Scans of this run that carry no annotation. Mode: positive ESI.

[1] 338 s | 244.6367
mz,intensity
95.085,3
97.964,4
107.085,5
119.086,4
123.114,3
140.012,4
152.084,3
162.063,3
170.077,11
176.079,7
183.084,5
183.107,4
185.130,4
194.104,3
199.061,3
204.107,6
206.105,5
215.116,7
220.199,4
224.124,31
231.099,4
233.127,100
235.099,3
236.991,3
242.081,3
242.134,88
243.090,4
243.119,3

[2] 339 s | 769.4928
mz,intensity
123.114,3
131.084,2
149.135,3
211.143,5
213.165,6
223.174,4
227.176,3
231.175,3
241.190,4
245.150,7
247.168,2
249.184,2
261.174,4
279.232,37
280.235,10
319.239,3
320.243,2
328.192,3
337.244,6
355.262,100
356.263,20
357.271,4
373.272,97
374.275,27
375.260,3
391.281,7
407.282,3
769.492,3

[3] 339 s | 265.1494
mz,intensity
107.083,5
121.100,7
145.100,5
169.075,10
170.081,5
171.114,5
176.078,6
179.088,10
182.110,4
196.094,7
197.103,7
206.116,12
209.117,4
215.119,17
217.072,6
217.117,7
224.123,76
227.067,4
233.128,79
234.132,6
242.132,100
244.126,5
245.140,9
251.134,6
254.140,14
255.148,4
257.731,5
263.144,32

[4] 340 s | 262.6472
mz,intensity
81.073,7
91.899,7
123.114,7
142.047,10
152.069,5
159.117,10
164.073,6
165.095,5
168.081,6
169.045,5
170.077,11
172.114,6
179.083,5
179.106,6
188.085,6
196.089,8
201.164,9
206.108,13
211.147,5
214.105,9
215.120,23
221.074,5
224.124,85
232.117,6
233.093,6
233.131,58
235.096,8
242.134,100

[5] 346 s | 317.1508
mz,intensity
99.076,18
120.074,11
121.087,31
122.059,15
124.073,30
135.103,17
162.037,12
170.046,13
180.104,100
181.101,14
194.050,16
196.042,12
197.069,12
204.033,45
214.083,15
222.043,43
224.064,21
235.031,13
240.052,61
242.069,47
250.143,15
250.849,13
273.222,13
284.732,14
298.158,14
299.188,17
303.172,75
312.196,12

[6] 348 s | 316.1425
mz,intensity
120.083,8
124.060,7
124.076,15
151.039,10
176.981,14
180.100,100
181.101,14
189.160,8
193.060,8
197.147,7
204.043,11
214.074,10
240.011,8
240.054,20
241.075,7
242.073,11
258.078,12
258.129,8
281.135,9
290.061,8
296.206,8
298.158,11
300.204,8
301.095,12
301.189,8
303.168,37
306.144,9
316.139,23

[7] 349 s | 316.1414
mz,intensity
113.056,8
132.092,8
135.101,12
138.091,21
151.151,7
166.086,7
180.098,100
181.102,9
182.109,8
186.108,9
188.110,6
222.049,12
223.049,7
224.052,8
236.077,10
237.129,9
240.026,7
240.052,45
242.065,20
243.160,7
259.188,11
263.177,7
298.178,9
303.172,18
305.149,8
305.183,8
310.136,7
316.142,21

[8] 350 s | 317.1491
mz,intensity
80.052,6
109.103,10
137.056,16
138.093,14
162.090,10
179.055,6
179.193,9
180.101,100
181.105,14
204.035,6
206.052,10
216.127,6
222.043,52
224.051,12
226.006,6
233.134,8
240.055,27
240.295,6
242.071,12
252.107,8
254.062,6
258.059,6
273.182,8
283.221,6
303.163,25
304.163,7
315.219,8
317.149,12

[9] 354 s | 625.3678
mz,intensity
143.083,9
158.107,10
187.148,9
221.152,10
264.116,9
375.265,14
390.036,10
423.363,12
431.244,12
450.281,9
487.257,14
497.376,13
500.281,15
502.346,12
519.328,10
528.338,18
573.334,10
589.357,18
591.337,10
607.355,23
608.364,19
609.295,11
610.377,10
622.345,10
622.422,13
623.303,10
623.360,21
625.366,100

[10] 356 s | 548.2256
mz,intensity
148.002,18
162.111,20
164.022,3
166.087,4
174.063,5
177.163,3
203.098,3
203.138,3
223.043,4
249.226,3
327.119,14
328.121,4
348.208,4
390.275,3
395.221,3
423.213,22
424.218,4
424.234,5
486.218,4
490.374,3
502.360,3
529.374,3
529.498,3
545.329,11
546.225,5
546.268,4
546.337,7
548.227,100

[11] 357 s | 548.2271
mz,intensity
116.072,3
148.000,12
149.007,4
162.114,10
163.118,6
188.069,3
197.077,4
223.062,4
257.161,4
281.067,3
309.112,4
327.117,12
355.120,10
367.297,3
381.205,3
398.158,3
404.221,3
407.115,4
422.232,6
423.216,27
424.221,10
502.190,7
531.383,6
533.359,4
545.279,5
545.326,21
546.350,8
548.229,100

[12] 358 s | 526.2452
mz,intensity
107.085,3
119.086,4
123.115,3
126.022,6
135.116,4
136.050,3
174.068,4
181.084,5
182.059,5
197.079,100
198.082,6
208.067,4
221.115,4
231.099,7
235.098,4
237.110,11
263.124,4
271.131,3
275.123,4
276.124,6
330.179,4
342.173,3
355.219,4
401.233,9
506.333,9
507.335,4
508.233,8
526.245,27

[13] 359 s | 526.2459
mz,intensity
107.087,4
123.117,6
126.021,7
133.101,5
151.074,4
197.080,100
198.081,7
217.157,4
223.094,5
231.094,5
233.114,4
235.096,3
237.112,12
250.108,4
263.121,4
275.122,4
276.124,7
316.157,4
330.173,4
381.318,4
401.227,9
506.331,19
507.337,6
508.233,4
509.244,4
523.298,5
524.257,4
526.245,40

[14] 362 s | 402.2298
mz,intensity
81.072,28
90.052,30
95.085,21
121.103,29
122.025,21
123.082,24
127.081,21
136.129,31
149.134,29
151.146,29
159.117,30
161.134,44
169.099,21
185.139,22
199.125,24
203.178,21
209.152,21
222.050,21
243.204,21
250.249,24
264.075,21
275.105,21
277.212,100
308.158,21
345.690,24
383.215,22
383.253,21
383.323,23

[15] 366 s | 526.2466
mz,intensity
95.087,11
104.055,10
119.084,10
126.021,21
142.024,9
149.131,14
167.093,12
173.129,11
175.141,11
180.041,13
190.029,9
191.131,22
197.079,100
198.085,15
219.104,12
231.101,11
263.127,9
272.132,14
275.122,11
505.341,14
506.335,45
507.303,14
507.340,15
508.320,10
523.284,12
523.367,11
524.302,11
526.248,56

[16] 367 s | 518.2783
mz,intensity
167.038,22
197.128,21
201.165,17
262.253,33
271.196,24
347.189,19
379.293,18
390.237,20
395.228,37
413.233,62
414.246,60
431.199,23
431.245,93
432.259,65
447.241,21
449.254,51
450.248,22
467.262,79
468.269,29
485.286,18
495.261,100
496.261,21
499.283,18
515.294,21
515.370,74
516.301,32
516.335,24
516.370,38

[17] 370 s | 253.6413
mz,intensity
79.055,20
111.078,23
117.064,18
121.099,12
169.068,16
169.098,17
171.111,21
183.119,16
197.097,16
204.110,16
205.065,15
205.096,14
206.114,27
209.094,16
219.066,12
224.124,100
225.123,14
233.132,93
233.225,7
238.006,16
242.137,19
245.137,14
252.135,15

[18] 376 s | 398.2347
mz,intensity
79.058,29
85.011,19
95.080,19
101.917,14
116.057,14
133.100,35
145.105,12
147.115,22
165.087,18
169.102,15
175.146,15
179.179,13
199.122,14
253.200,23
255.211,13
277.220,19
281.100,13
291.238,12
336.230,15
353.225,15
373.151,14
379.300,26
383.327,26
396.176,13
396.223,27
396.270,17
396.293,16
398.231,100

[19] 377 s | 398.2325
mz,intensity
81.067,10
83.089,10
93.075,14
95.084,12
121.106,11
125.036,13
128.064,11
131.084,13
143.081,13
159.041,11
161.129,16
173.091,14
173.120,12
174.025,10
175.142,12
223.162,11
245.211,10
255.207,13
267.282,15
272.167,11
296.117,14
339.218,12
348.274,11
372.765,11
378.295,16
380.315,13
381.316,15
398.236,100

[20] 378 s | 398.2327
mz,intensity
79.055,41
93.070,85
109.103,51
119.077,51
131.091,78
133.061,51
141.036,54
142.940,47
159.108,47
189.161,100
202.099,41
221.132,59
253.203,47
274.293,56
278.039,41
280.184,41
300.262,53
314.186,46
321.211,41
327.188,46
335.211,59
337.183,51
344.106,56
348.070,46
350.316,54
374.166,46
379.288,42
383.332,64

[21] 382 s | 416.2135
mz,intensity
107.083,2
119.085,100
120.089,13
133.064,2
135.079,23
136.086,3
143.084,2
147.117,3
173.139,2
182.108,2
201.161,2
281.137,5
289.212,2
397.305,18
398.316,5
401.339,3
414.266,2
414.322,3
416.216,3

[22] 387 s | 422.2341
mz,intensity
83.085,6
91.059,13
115.059,6
131.078,11
135.116,7
136.120,7
149.016,7
157.101,11
163.024,7
166.084,7
191.178,22
195.083,7
199.154,6
224.129,7
255.214,8
274.219,6
283.220,7
285.242,38
294.284,6
301.219,12
318.162,6
327.098,9
384.305,18
388.788,6
404.215,13
405.257,8
408.244,7
422.235,100

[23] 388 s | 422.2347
mz,intensity
122.027,9
133.098,16
135.115,22
137.121,9
149.129,9
164.020,16
171.117,9
187.146,10
198.004,11
204.060,9
216.066,11
217.087,10
285.238,29
286.255,9
300.233,18
303.049,9
303.163,12
315.177,14
317.200,12
339.208,12
364.198,11
365.295,9
368.240,9
377.158,10
384.309,17
404.246,19
408.249,17
422.234,100

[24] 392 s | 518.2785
mz,intensity
124.040,9
152.012,4
161.132,4
193.058,5
238.958,3
283.748,3
365.314,5
395.223,20
396.232,4
413.234,35
414.242,8
431.244,41
432.245,15
449.256,76
450.259,16
467.219,4
467.265,71
468.267,13
468.319,4
477.245,7
495.263,100
496.265,25
497.268,8
499.258,5
504.354,4
513.274,4
515.364,14
516.373,10

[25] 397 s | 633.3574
mz,intensity
81.071,2
85.030,2
121.104,3
122.026,4
126.022,2
130.083,3
131.082,5
143.094,2
144.100,6
147.119,3
157.106,5
162.997,2
170.109,2
215.177,2
223.158,2
234.100,2
248.098,2
318.301,3
319.309,2
357.277,7
375.199,2
411.247,2
416.305,2
449.258,3
616.349,2
630.393,3
631.342,2
633.355,100

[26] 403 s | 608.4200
mz,intensity
119.084,3
149.131,5
161.133,4
181.122,5
215.178,4
221.154,5
247.168,4
261.179,3
275.199,5
357.278,93
358.282,27
394.263,5
395.224,12
403.265,4
412.271,5
413.238,16
414.240,8
421.278,6
431.245,38
432.245,12
449.257,51
450.264,12
467.267,24
468.269,7
590.411,3
599.421,6
599.911,5
608.419,100

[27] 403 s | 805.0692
mz,intensity
357.276,35
358.280,11
410.323,6
412.212,2
413.266,8
415.280,100
416.284,20
417.289,2
421.274,2
431.245,4
433.292,19
434.294,4
449.257,8
467.268,3
608.422,37
608.922,25
609.425,11
609.924,4
785.590,2

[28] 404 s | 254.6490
mz,intensity
83.086,12
95.082,9
107.087,13
110.037,6
128.053,9
143.051,5
159.074,9
161.082,7
170.076,11
178.093,7
185.052,5
194.127,5
197.101,5
207.126,7
211.116,5
214.101,5
214.248,5
216.126,11
217.073,5
224.097,5
225.132,100
227.074,5
234.136,88
243.143,16
245.813,5
246.146,11
249.118,5
253.111,6

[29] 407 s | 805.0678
mz,intensity
329.242,2
357.277,31
358.279,6
410.264,4
410.328,4
412.275,2
413.261,13
414.270,2
415.280,100
416.283,24
417.287,4
431.246,4
433.290,20
434.294,3
449.257,6
450.259,3
608.419,22
608.922,20
609.421,9
609.927,2

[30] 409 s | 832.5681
mz,intensity
268.260,4
299.257,96
300.259,21
301.263,3
357.275,9
419.345,2
422.266,6
437.190,23
438.195,4
440.276,100
441.280,22
442.287,3
443.308,2
632.411,3
832.569,2

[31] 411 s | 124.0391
mz,intensity
123.055,3
123.844,6
124.039,100
124.083,13

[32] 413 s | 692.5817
mz,intensity
252.267,10
264.266,3
282.277,93
283.280,21
284.288,2
300.288,100
301.291,21

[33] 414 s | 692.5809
mz,intensity
252.267,11
253.269,4
264.265,4
282.278,100
283.280,19
300.288,89
301.292,19
302.298,5

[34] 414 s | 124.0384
mz,intensity
123.055,11
123.068,8
123.089,5
124.039,100
124.084,24

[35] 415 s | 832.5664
mz,intensity
139.086,5
177.011,5
195.114,6
203.144,4
215.149,5
231.154,6
265.932,4
268.260,9
280.002,4
299.255,43
300.269,6
320.188,4
357.281,11
379.225,5
395.294,5
402.207,5
419.319,6
440.165,5
440.274,100
441.278,25
442.281,8
452.253,4
452.303,5
462.266,6
480.270,7
550.243,4
829.584,5
830.472,8

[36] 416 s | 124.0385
mz,intensity
113.965,4
124.039,100

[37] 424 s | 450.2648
mz,intensity
79.054,16
81.071,13
95.084,16
105.073,15
122.027,41
126.025,14
130.046,15
135.118,20
141.062,15
143.083,14
144.064,17
151.149,16
153.072,14
165.091,40
225.135,15
255.206,15
283.274,14
299.205,15
320.164,17
329.245,32
397.314,22
399.310,16
415.313,27
430.323,21
437.872,19
447.738,15
448.279,24
450.260,100

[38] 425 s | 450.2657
mz,intensity
91.054,19
117.067,31
119.085,23
122.028,20
130.055,18
131.091,24
141.073,15
151.148,20
163.075,16
165.080,14
166.099,15
203.148,15
226.084,14
226.106,26
247.080,23
269.230,14
303.089,18
311.250,19
316.173,15
337.760,18
380.336,14
397.307,22
399.240,15
413.285,16
431.301,15
447.272,16
448.263,37
450.265,100

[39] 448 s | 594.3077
mz,intensity
91.051,6
109.101,7
126.021,16
151.111,6
157.098,9
197.078,100
201.159,7
208.064,9
218.131,7
227.140,6
227.171,10
231.101,10
237.112,8
238.047,6
241.189,8
263.122,9
305.161,8
412.257,6
462.268,30
480.276,21
481.280,12
498.284,18
576.353,7
591.365,12
591.469,8
592.322,6
592.394,32
594.315,38

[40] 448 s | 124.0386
mz,intensity
83.059,5
124.038,100

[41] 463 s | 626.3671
mz,intensity
126.019,6
159.120,9
165.084,12
171.003,6
207.009,11
231.175,5
243.024,14
286.066,56
292.298,40
293.215,6
293.301,11
310.306,8
317.212,5
329.297,6
339.294,7
355.259,6
390.278,12
427.359,5
480.287,8
503.295,5
534.315,15
535.326,9
542.332,8
601.308,6
605.419,8
623.288,6
624.433,10
626.370,100

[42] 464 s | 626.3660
mz,intensity
78.882,7
98.983,7
126.021,20
137.134,6
153.106,8
155.011,12
175.153,7
196.839,8
207.001,12
211.035,6
228.135,9
286.068,62
287.072,12
292.298,50
293.297,13
347.304,7
355.653,6
363.184,8
390.289,19
402.307,8
480.285,10
534.312,35
535.337,10
542.324,9
623.300,8
623.430,12
624.428,8
626.361,100

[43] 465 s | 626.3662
mz,intensity
96.121,12
98.984,18
127.038,9
153.022,9
165.095,12
193.052,12
207.011,14
225.017,10
243.022,15
250.045,16
286.035,14
286.065,100
292.301,31
293.298,10
307.223,14
310.311,16
322.671,10
327.037,12
330.135,9
362.242,9
375.195,10
503.656,9
519.276,9
534.314,28
561.391,10
623.031,11
624.283,10
626.363,84

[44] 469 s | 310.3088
mz,intensity
82.065,37
84.090,41
97.100,72
105.071,46
121.103,72
128.145,54
137.131,78
163.074,46
173.017,63
201.165,39
209.197,100
239.075,57
250.138,41
261.897,54
269.107,76
278.077,74
279.168,80
280.293,43
285.113,33
285.270,48
286.176,59
293.213,76
294.242,76
294.748,28
296.024,28
308.672,43

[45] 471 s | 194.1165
mz,intensity
135.044,75
170.955,9
181.953,5
194.120,100

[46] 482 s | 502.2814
mz,intensity
124.038,13
151.113,4
184.071,7
200.144,3
325.979,3
397.240,7
399.253,4
414.658,4
415.247,39
416.258,20
416.709,4
417.248,4
433.259,68
434.261,14
435.263,4
451.082,4
451.214,6
451.273,100
451.790,5
452.277,45
453.271,10
469.274,5
479.264,52
480.270,10
499.335,19
499.379,25
500.341,7
500.379,17

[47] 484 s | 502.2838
mz,intensity
124.999,11
125.042,7
126.023,11
181.027,7
208.055,8
270.977,9
290.206,7
310.163,9
314.661,9
352.720,8
359.285,9
385.238,7
397.234,12
415.254,50
415.662,9
416.257,13
433.265,96
434.261,36
451.273,62
452.276,33
479.266,70
480.276,25
483.369,8
484.409,11
488.313,9
499.344,100
500.342,54
500.383,16

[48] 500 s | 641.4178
mz,intensity
109.103,13
126.021,13
126.133,8
148.004,12
167.070,10
179.069,9
245.159,8
311.077,12
313.270,15
327.085,14
359.064,9
399.314,8
445.367,9
461.351,15
473.833,12
506.399,11
514.369,9
540.256,12
542.250,41
544.221,13
559.977,14
576.272,8
621.453,9
623.411,100
624.335,11
624.416,44
625.399,9
639.428,23

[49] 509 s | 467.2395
mz,intensity
89.061,2
175.149,3
190.163,2
201.089,2
210.120,2
223.165,2
229.043,4
279.234,2
286.185,2
297.279,2
299.252,4
305.688,2
320.200,2
324.664,2
327.689,3
359.197,2
360.178,2
363.244,2
396.291,2
425.077,2
425.290,4
436.266,2
447.307,2
449.368,3
450.340,3
464.300,3
464.333,2
467.240,100

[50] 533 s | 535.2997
mz,intensity
123.114,11
135.003,7
176.990,10
184.073,15
194.999,34
249.207,10
303.278,7
304.186,10
320.137,7
341.304,16
360.221,7
414.382,8
419.357,7
426.741,8
439.181,6
443.247,9
454.330,8
458.345,7
476.208,7
493.795,12
500.362,6
513.211,7
515.362,7
517.284,9
532.389,9
533.346,9
533.388,10
535.297,100

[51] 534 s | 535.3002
mz,intensity
130.106,11
133.103,12
147.116,12
148.005,14
163.114,21
176.988,24
184.071,36
217.924,11
231.131,15
279.241,12
293.141,14
318.908,14
339.227,13
341.303,21
348.273,16
372.780,16
409.270,12
448.276,11
450.296,16
475.229,11
479.012,11
487.283,14
509.526,12
532.373,14
533.316,26
533.364,24
533.460,15
535.297,100

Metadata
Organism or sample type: Mus musculus
Mass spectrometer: maXis
Preparation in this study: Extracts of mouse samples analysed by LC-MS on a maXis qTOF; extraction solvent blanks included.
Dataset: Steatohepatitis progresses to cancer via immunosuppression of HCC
